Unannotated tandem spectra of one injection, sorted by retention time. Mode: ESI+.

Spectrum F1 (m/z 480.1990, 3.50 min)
201.1203 : 15 / 207.1151 : 14 / 225.0748 : 100
225.0887 : 33 / 226.0801 : 17 / 272.1537 : 15
439.2003 : 24 / 462.2937 : 15 / 463.1885 : 16
480.2023 : 19

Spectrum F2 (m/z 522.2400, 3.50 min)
86.1047 : 49 / 99.0511 : 50 / 165.0662 : 49
258.1194 : 45 / 274.1343 : 42 / 343.1068 : 50
361.1325 : 100 / 366.1056 : 64 / 445.1604 : 53
457.1801 : 50

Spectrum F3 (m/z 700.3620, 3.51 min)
229.1213 : 39 / 418.2317 : 27 / 436.2406 : 19
473.2263 : 27 / 616.3332 : 70 / 646.3511 : 58
647.3598 : 22 / 664.3548 : 100 / 665.3521 : 36
682.3618 : 29

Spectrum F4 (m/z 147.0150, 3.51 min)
65.0408 : 18 / 91.0516 : 39 / 91.0566 : 100
101.0473 : 11 / 103.0522 : 7 / 119.0509 : 18
119.0873 : 20 / 131.0714 : 11 / 132.0608 : 10
132.0806 : 18

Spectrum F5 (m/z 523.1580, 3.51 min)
136.0850 : 51 / 177.0613 : 35 / 285.1290 : 100
343.1109 : 65 / 361.1335 : 96 / 380.1031 : 44
385.1550 : 43 / 413.1765 : 60 / 479.2798 : 36
523.1584 : 39

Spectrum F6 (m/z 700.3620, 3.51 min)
229.1174 : 31 / 418.2305 : 16 / 473.2246 : 16
616.3326 : 36 / 646.3403 : 48 / 646.3651 : 24
647.3427 : 28 / 664.3608 : 100 / 665.3564 : 33
682.3804 : 16

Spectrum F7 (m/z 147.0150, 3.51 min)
65.0367 : 10 / 65.0412 : 10 / 77.0391 : 10
79.0493 : 12 / 91.0560 : 100 / 91.0623 : 21
107.0529 : 14 / 131.0768 : 10 / 132.0656 : 7
132.0832 : 25

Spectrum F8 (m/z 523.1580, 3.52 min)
285.1298 : 73 / 361.1175 : 73 / 362.1279 : 47
413.1841 : 100 / 445.1474 : 47 / 445.1721 : 89
446.1874 : 68 / 463.1624 : 62 / 488.8530 : 53
492.2072 : 58

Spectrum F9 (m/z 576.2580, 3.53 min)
173.0913 : 84 / 175.1248 : 63 / 207.0790 : 67
251.0908 : 100 / 274.0980 : 55 / 323.1655 : 55
326.0686 : 55 / 341.1006 : 70 / 382.6792 : 54
383.1024 : 77

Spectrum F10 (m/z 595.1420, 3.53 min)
106.0279 : 3 / 124.0426 : 16 / 181.0885 : 11
207.0653 : 32 / 208.0687 : 3 / 268.0820 : 100
269.0802 : 5 / 269.0924 : 3 / 328.0923 : 4
385.2180 : 3

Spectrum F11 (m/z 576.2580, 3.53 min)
271.1346 : 70 / 280.2351 : 97 / 304.0978 : 100
359.6545 : 72 / 380.1741 : 78 / 383.1025 : 57
383.1300 : 97 / 444.1041 : 52 / 503.7480 : 50
512.2521 : 95

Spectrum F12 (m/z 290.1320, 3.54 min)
70.9812 : 5 / 116.0513 : 10 / 123.0803 : 5
144.0447 : 100 / 148.0790 : 5 / 157.0842 : 5
169.0884 : 12 / 204.1187 : 5 / 230.1597 : 6
273.1628 : 5

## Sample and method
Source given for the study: cover crops
Preparation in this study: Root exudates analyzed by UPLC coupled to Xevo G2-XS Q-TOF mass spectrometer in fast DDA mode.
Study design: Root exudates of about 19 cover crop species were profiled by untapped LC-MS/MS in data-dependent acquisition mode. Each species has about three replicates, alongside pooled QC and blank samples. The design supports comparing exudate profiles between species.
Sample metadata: material: root exudate
Project: CoverCrop RootExudates LCMS/MS DDA
MassIVE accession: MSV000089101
